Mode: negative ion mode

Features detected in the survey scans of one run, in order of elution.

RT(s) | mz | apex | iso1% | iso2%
577 | 272.799 | 9.1e0 | - | -
577 | 469.791 | 5.1e0 | - | -
578 | 368.981 | 2.6e1 | - | -
578 | 141.875 | 5.1e0 | - | -
579 | 100.932 | 2.8e1 | - | -
579 | 161.863 | 1.3e1 | - | -
579 | 127.868 | 2.0e1 | - | -
580 | 115.919 | 4.5e1 | - | -
580 | 125.875 | 3.7e1 | - | -
580 | 114.937 | 2.1e1 | - | -
580 | 103.919 | 1.7e1 | - | -
580 | 160.842 | 1.3e1 | - | -
580 | 102.949 | 3.5e1 | - | -
580 | 117.931 | 3.2e1 | - | -
580 | 125.929 | 2.2e1 | - | -
580 | 146.938 | 1.7e1 | - | -
580 | 183.018 | 1.1e1 | - | -
581 | 125.925 | 1.8e1 | - | -
582 | 206.980 | 1.3e1 | - | -
582 | 171.876 | 5.1e0 | - | -
583 | 272.793 | 8.1e0 | - | -
584 | 173.872 | 2.1e1 | - | -
584 | 134.991 | 1.1e1 | - | -
585 | 248.078 | 3.0e0 | - | -
585 | 118.989 | 7.1e0 | - | -
585 | 112.989 | 6.1e0 | - | -
586 | 145.932 | 1.2e1 | - | -
586 | 339.199 | 6.1e0 | - | -
586 | 183.015 | 9.5e0 | - | -
587 | 101.936 | 1.0e1 | - | -
587 | 113.928 | 4.3e0 | - | -
587 | 172.873 | 1.1e1 | - | -
587 | 205.840 | 7.1e0 | - | -
588 | 125.879 | 3.0e1 | - | -
588 | 162.841 | 1.5e1 | - | -
588 | 144.922 | 1.4e1 | - | -
589 | 103.923 | 1.3e1 | - | -
589 | 134.985 | 7.1e0 | - | -
589 | 125.927 | 1.9e1 | - | -
589 | 584.186 | 1.4e1 | - | -
589 | 178.978 | 1.2e1 | - | -
590 | 141.868 | 8.1e0 | - | -
590 | 117.928 | 2.6e1 | - | -
590 | 127.867 | 1.7e1 | - | -
590 | 112.985 | 8.1e0 | - | -
591 | 134.892 | 2.5e1 | - | -
591 | 123.906 | 8.1e0 | - | -
591 | 228.799 | 4.1e0 | - | -
592 | 485.276 | 4.1e1 | 29 | -
592 | 146.943 | 1.7e1 | - | -
592 | 173.870 | 1.2e1 | - | -
593 | 162.894 | 3.3e0 | - | -
593 | 218.871 | 1.1e1 | - | -
593 | 129.867 | 8.0e0 | - | -
593 | 124.889 | 4.1e0 | - | -
594 | 134.897 | 2.1e1 | - | -
594 | 307.857 | 3.0e0 | - | -
594 | 161.870 | 9.1e0 | - | -
594 | 469.791 | 5.0e0 | - | -
595 | 141.869 | 9.1e0 | - | -
595 | 159.857 | 5.1e0 | - | -
595 | 137.010 | 3.0e1 | - | -
595 | 262.860 | 1.2e1 | - | -
596 | 307.857 | 3.0e0 | - | -
597 | 100.933 | 3.5e1 | - | -
597 | 199.856 | 1.4e1 | - | -
597 | 103.921 | 1.3e1 | - | -
597 | 368.981 | 1.0e1 | - | -
597 | 122.899 | 5.1e0 | - | -
598 | 486.282 | 1.1e1 | - | -
598 | 153.869 | 6.7e0 | - | -
598 | 325.184 | 4.1e0 | - | -
598 | 162.842 | 1.2e1 | - | -
598 | 207.838 | 1.1e1 | - | -
598 | 199.804 | 7.1e0 | - | -
599 | 144.924 | 1.8e1 | - | -
599 | 160.843 | 1.2e1 | - | -
599 | 253.095 | 6.1e0 | - | -
599 | 190.927 | 5.5e0 | - | -
599 | 128.931 | 5.1e0 | - | -
601 | 134.893 | 2.0e1 | - | -
601 | 127.872 | 2.0e1 | - | -
601 | 218.880 | 1.0e1 | - | -
601 | 151.885 | 5.1e0 | - | -
602 | 172.830 | 8.7e0 | - | -
602 | 126.883 | 3.0e0 | - | -
602 | 118.929 | 2.0e1 | - | -
603 | 127.870 | 2.0e1 | - | -
603 | 123.907 | 8.1e0 | - | -
603 | 112.985 | 8.1e0 | - | -
603 | 162.935 | 4.1e0 | - | -
603 | 161.867 | 8.1e0 | - | -
604 | 114.935 | 1.8e1 | - | -
604 | 101.927 | 9.9e0 | - | -
604 | 352.845 | 5.1e0 | - | -
604 | 102.950 | 3.3e1 | - | -
604 | 137.007 | 3.1e1 | - | -
604 | 339.204 | 1.2e1 | - | -
604 | 168.843 | 4.1e0 | - | -
605 | 144.926 | 1.7e1 | - | -
605 | 173.874 | 1.5e1 | - | -
605 | 676.368 | 2.8e1 | - | -
605 | 199.811 | 8.6e0 | - | -
605 | 151.880 | 7.1e0 | - | -
606 | 187.849 | 1.5e1 | - | -
606 | 122.896 | 9.1e0 | - | -
607 | 125.932 | 2.0e1 | - | -
607 | 145.928 | 1.7e1 | - | -
607 | 146.940 | 1.5e1 | - | -
607 | 157.863 | 4.1e0 | - | -
608 | 135.897 | 1.2e1 | - | -
608 | 126.933 | 6.1e0 | - | -
609 | 170.835 | 1.2e1 | - | -
609 | 722.376 | 1.6e1 | - | -
610 | 162.835 | 1.5e1 | - | -
610 | 134.989 | 1.2e1 | - | -
610 | 162.983 | 1.1e1 | - | -
611 | 676.371 | 1.7e1 | - | -
611 | 129.867 | 5.1e0 | - | -
611 | 103.922 | 1.4e1 | - | -
611 | 172.868 | 1.3e1 | - | -
611 | 101.951 | 5.1e0 | - | -
612 | 173.868 | 1.7e1 | - | -
612 | 145.934 | 1.5e1 | - | -
612 | 649.310 | 9.1e0 | - | -
612 | 486.267 | 6.1e0 | - | -
612 | 126.930 | 5.9e0 | - | -
612 | 459.228 | 4.1e0 | - | -
612 | 125.930 | 1.6e1 | - | -
613 | 157.861 | 8.1e0 | - | -
614 | 143.869 | 7.1e0 | - | -
615 | 127.873 | 2.4e1 | - | -
615 | 159.862 | 8.0e0 | - | -
615 | 128.927 | 5.1e0 | - | -
615 | 325.180 | 7.1e0 | - | -
616 | 127.868 | 2.4e1 | - | -
616 | 146.939 | 2.0e1 | - | -
616 | 216.857 | 1.5e1 | - | -
616 | 144.924 | 1.9e1 | - | -
616 | 160.843 | 1.8e1 | - | -
616 | 134.991 | 9.1e0 | - | -
616 | 183.016 | 8.1e0 | - | -
616 | 129.932 | 5.1e0 | - | -
617 | 100.932 | 3.8e1 | - | -
617 | 125.874 | 3.4e1 | - | -
617 | 206.974 | 1.4e1 | - | -
617 | 101.940 | 1.1e1 | - | -
617 | 145.933 | 1.0e1 | - | -
617 | 163.847 | 7.1e0 | - | -
617 | 117.929 | 3.8e1 | - | -
617 | 721.363 | 2.2e1 | - | -
617 | 249.181 | 2.1e1 | - | -
618 | 378.767 | 4.1e0 | - | -
619 | 144.930 | 1.9e1 | - | -
619 | 173.873 | 1.6e1 | - | -
619 | 217.863 | 8.1e0 | - | -
619 | 118.992 | 4.1e0 | - | -
619 | 168.839 | 6.5e0 | - | -
619 | 151.883 | 6.1e0 | - | -
619 | 165.863 | 5.1e0 | - | -
620 | 485.280 | 2.2e1 | - | -
620 | 137.892 | 5.1e0 | - | -
620 | 195.815 | 1.1e1 | - | -
621 | 135.900 | 8.1e0 | - | -
621 | 531.289 | 2.1e1 | - | -
622 | 183.020 | 1.1e1 | - | -
622 | 675.352 | 2.9e1 | - | -
622 | 172.835 | 5.1e0 | - | -
623 | 168.832 | 7.1e0 | - | -
623 | 126.882 | 4.1e0 | - | -
624 | 178.974 | 8.1e0 | - | -
624 | 134.896 | 3.2e1 | - | -
625 | 195.811 | 8.2e0 | - | -
625 | 112.986 | 8.1e0 | - | -
625 | 122.896 | 7.1e0 | - | -
625 | 104.927 | 7.1e0 | - | -
625 | 123.900 | 7.1e0 | - | -
626 | 144.927 | 1.7e1 | - | -
626 | 103.922 | 1.6e1 | - | -
626 | 676.354 | 1.4e1 | - | -
626 | 170.833 | 7.1e0 | - | -
626 | 218.855 | 5.1e0 | - | -
627 | 125.876 | 3.0e1 | - | -
627 | 136.891 | 1.3e1 | - | -
627 | 265.149 | 9.8e0 | - | -
627 | 118.921 | 8.1e0 | - | -
627 | 134.897 | 2.5e1 | - | -
628 | 137.009 | 2.7e1 | - | -
628 | 162.984 | 1.4e1 | - | -
628 | 173.870 | 1.6e1 | - | -
629 | 216.847 | 1.1e1 | - | -
629 | 184.863 | 6.2e0 | - | -
629 | 144.919 | 1.8e1 | - | -
629 | 162.843 | 1.2e1 | - | -
630 | 134.893 | 2.7e1 | - | -
630 | 249.154 | 1.5e1 | - | -
630 | 183.013 | 9.1e0 | - | -
630 | 112.985 | 9.1e0 | - | -
631 | 129.874 | 7.1e0 | - | -
631 | 287.778 | 6.1e0 | - | -
